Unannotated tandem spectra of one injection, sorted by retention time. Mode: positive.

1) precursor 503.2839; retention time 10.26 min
Vs (above 50% of base peak): [503.2805]
S (15-50%): [457.2827]
M (4-15%): [501.3633]
W (below 4%): [501.2890	500.4431	464.7331	445.3316	445.2469	399.2371	370.8405	357.1804	317.0899	305.2458	254.8013	172.1374	142.0599]

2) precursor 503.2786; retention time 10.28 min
Vs (above 50% of base peak): [503.2798]
M (4-15%): [501.3442	437.1994	271.1552	81.0697]
W (below 4%): [501.4025	501.2332	458.2823	457.2871	457.2572	449.2513	433.0055	336.9734	335.2132	307.2584	307.1818	276.2637	236.0613	184.8857	119.0834]

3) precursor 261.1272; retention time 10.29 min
Vs (above 50% of base peak): [261.1310]
S (15-50%): [90.9761]
M (4-15%): [259.1030]

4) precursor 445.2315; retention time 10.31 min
Vs (above 50% of base peak): [443.3323	443.2982	399.2300]
S (15-50%): [442.4027	403.1643	400.2400	341.1897	319.2151	311.2846	197.1163	183.0491	146.9926	139.0725]
M (4-15%): [443.1882	380.1154	311.1249]

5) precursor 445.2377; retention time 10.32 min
Vs (above 50% of base peak): [445.2410]
S (15-50%): [443.3378	443.2944]
M (4-15%): [443.2631	407.7281	399.2419	307.0083	262.9268	205.1995	133.9766]
W (below 4%): [443.2358	442.7327	430.2403	425.4480	388.1374	353.2110	246.0731	117.0910]

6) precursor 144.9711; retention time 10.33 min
Vs (above 50% of base peak): [121.9652]
M (4-15%): [131.9622]
W (below 4%): [123.9693	76.9302]

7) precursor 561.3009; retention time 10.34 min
Vs (above 50% of base peak): [559.3787]
S (15-50%): [559.5191	559.2955]
M (4-15%): [558.3749	558.3181	533.3164	516.3192	479.3222	476.0392	327.3539	283.2613	245.2229	207.1766	185.1544	124.0813]
W (below 4%): [559.7925	558.4152	543.4237	515.3179	479.2675	310.2990	309.3220	298.2717	281.2464	263.2462	259.2299	95.0413	80.9462]

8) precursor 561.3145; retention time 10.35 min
Vs (above 50% of base peak): [561.3228	559.3823]
S (15-50%): [559.5186]
M (4-15%): [559.5933	559.4705	515.3234	457.2741	429.0517	309.2212	245.1505	224.9271	179.1738]
W (below 4%): [558.2714	555.2394	516.3262	505.3373	469.2912	459.2810	392.1710	381.2470	310.3110	281.2967	275.1447	133.0820]

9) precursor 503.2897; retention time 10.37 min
Vs (above 50% of base peak): [503.2825]
M (4-15%): [501.4345	501.3371	500.4131	457.2813	423.3556	369.3721	165.0954	145.0806]
W (below 4%): [501.2269	501.1906	485.5256	477.8199	464.9823	455.2186	443.3477	437.2275	401.2361	400.2413	399.2348	353.2379	303.0618	248.1663	241.1020	240.1447	132.9594]

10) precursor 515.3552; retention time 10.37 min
Vs (above 50% of base peak): [515.3575]
M (4-15%): [513.3593	458.0870	383.0244	364.9825	336.0492	228.2340	200.8686	171.1427	97.0628]
W (below 4%): [513.3103	512.9955	509.4406	507.8058	471.3277	426.7971	396.3371	365.2066	349.1850	281.1030	274.7976	267.1701	124.9378	109.1042]

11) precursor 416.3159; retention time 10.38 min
Vs (above 50% of base peak): [416.3173]
S (15-50%): [341.2791]
M (4-15%): [413.2722	371.2207	369.2148	342.2890	323.2708	268.1948	266.1836	259.2151	245.1982	231.2168	227.1798	221.1528	215.1768	208.9563	164.1118	163.1101	158.0788	156.0922	148.1190	138.1374	135.1185	119.0831	97.1005	80.9509	76.0373]
W (below 4%): [161.1268]

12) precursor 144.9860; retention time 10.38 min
Vs (above 50% of base peak): [121.9645]
M (4-15%): [131.9603]
W (below 4%): [123.9650	122.9704	121.9395	103.9518]

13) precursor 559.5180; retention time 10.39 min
Vs (above 50% of base peak): [559.5211]
M (4-15%): [557.4290	557.3680	556.5234	556.3592	515.3309	513.3035	457.2809	443.2175	415.2416	335.2209	282.2684	279.1891	207.0578	203.1229	140.0446	130.1572	117.0884	115.0778]
W (below 4%): [540.4047	516.3145	470.3264	377.0294	277.9284	212.0991]

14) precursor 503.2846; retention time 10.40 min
Vs (above 50% of base peak): [503.2833]
M (4-15%): [501.3740	457.2735	183.0558]
W (below 4%): [501.3337	501.1174	501.0237	483.3333	471.3008	459.2856	434.1597	407.8216	399.2389	399.0442	374.8292	354.2288	255.2363	216.1383	184.9918]

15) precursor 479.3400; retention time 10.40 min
Vs (above 50% of base peak): [124.9352	98.9833]
S (15-50%): [477.4424	477.3850	477.1801	464.3928	459.2834	440.8415	435.3518	413.1905	410.9926	355.1409	269.2421	268.1742	267.1660	240.9724	165.0882	142.9521]

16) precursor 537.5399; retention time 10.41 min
Vs (above 50% of base peak): [537.5388	282.2792]
S (15-50%): [299.3064]
M (4-15%): [535.5093	535.3635	535.3274	534.4127	492.9643	490.7968	490.7690	489.8087	479.3115	444.7961	381.7943	319.7972	318.8005	311.2864	308.7972	300.3214	298.9528	283.2635	281.2932	278.9217	218.8113	101.0702	88.0738]
W (below 4%): [480.3048	395.1690]

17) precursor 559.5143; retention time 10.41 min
Vs (above 50% of base peak): [559.5198]
M (4-15%): [557.3876	556.3803	549.1379	516.3568	515.3214	514.3888	469.3232	457.2772	237.7437	234.1560	205.8984	197.9595	197.1554	87.0444]
W (below 4%): [557.3668	556.9908	556.4424	555.9411	553.7604	519.9873	515.5778	450.1441	415.2217	330.8391	293.1976	124.0860]

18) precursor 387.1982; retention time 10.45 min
Vs (above 50% of base peak): [387.1982]
S (15-50%): [385.2546]
M (4-15%): [385.2976	341.1926]
W (below 4%): [292.1903	177.1081	148.9331	83.0847	80.9473]

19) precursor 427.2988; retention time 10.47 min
Vs (above 50% of base peak): [427.3015]
M (4-15%): [425.3559	425.3102	424.5176	384.9951	380.0711	379.2271	295.1472	262.2479	166.0883	131.0374]
W (below 4%): [425.4817]

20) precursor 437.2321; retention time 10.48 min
Vs (above 50% of base peak): [98.9826]
S (15-50%): [437.2309]
M (4-15%): [435.2320	422.3539	378.2708	378.2301	377.4413	332.0870	319.1854	297.1728	267.1640	259.1326	242.2791	227.2042	204.9819	123.0420	116.9954	87.0415	81.0745]
W (below 4%): [435.3636	377.2293	268.1671]

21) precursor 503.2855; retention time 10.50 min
Vs (above 50% of base peak): [503.2845]
M (4-15%): [501.3771	501.3439	501.3112	460.9807	457.2689	387.2048	387.0935	370.3338	315.1775]
W (below 4%): [431.3809	400.2045	391.9714	357.7862	354.2245	343.1682	332.0920	207.1008	179.0424]

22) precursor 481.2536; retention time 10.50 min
Vs (above 50% of base peak): [479.3239]
M (4-15%): [479.1836	478.5340	478.2972	473.5016	452.4771	448.0508	432.2257	414.0801	361.1603	243.2897	242.2818	195.1904	195.1632	121.0987	97.1016]
W (below 4%): [399.0003	311.0395	299.1960]

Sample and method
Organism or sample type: Homo sapiens
Instrument: maXis impact HD
Material: stool (fecal swab)
Extract: 90% ethanol-water
Method: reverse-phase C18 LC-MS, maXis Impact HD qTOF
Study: American Gut Phase 1 - Metabolomics
MassIVE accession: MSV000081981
